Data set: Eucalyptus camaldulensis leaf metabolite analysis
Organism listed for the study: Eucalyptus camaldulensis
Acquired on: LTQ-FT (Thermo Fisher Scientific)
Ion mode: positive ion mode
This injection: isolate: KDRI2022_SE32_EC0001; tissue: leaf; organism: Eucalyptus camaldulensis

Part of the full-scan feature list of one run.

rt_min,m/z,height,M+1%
33.54,1059.504,1.3e4,140
33.54,589.151,1.3e4,-
33.54,997.331,1.2e4,68
33.54,681.107,1.2e4,-
33.57,411.163,6.0e4,22
33.57,380.032,6.0e4,19
33.57,329.160,5.6e4,-
33.57,1020.342,5.4e4,34
33.57,563.231,2.6e4,-
33.57,310.094,2.2e4,-
33.57,450.234,2.1e4,-
33.57,979.346,1.8e4,-
33.57,467.153,1.6e4,-
33.57,659.114,1.4e4,-
33.57,419.228,1.4e4,-
33.57,1123.647,1.3e4,-
33.57,329.152,1.2e4,-
33.57,999.362,1.2e4,-
33.57,679.258,1.2e4,-
33.57,411.151,1.2e4,-
33.57,329.157,1.2e4,-
33.57,311.147,1.1e4,-
33.60,931.380,2.3e4,-
33.60,926.424,2.3e4,38
33.60,350.217,1.2e4,-
33.60,475.218,1.1e4,-
33.66,476.213,5.4e4,24
33.66,433.192,1.5e4,-
33.66,428.236,1.5e4,-
33.66,435.080,1.3e4,-
33.66,891.291,1.1e4,-
33.68,388.150,3.3e4,-
33.68,473.236,2.7e4,-
33.68,393.105,2.1e4,-
33.68,503.191,2.0e4,-
33.68,561.173,1.6e4,-
33.68,843.421,1.5e4,-
33.68,610.275,1.3e4,-
33.68,539.193,1.1e4,-
33.70,534.327,2.0e4,-
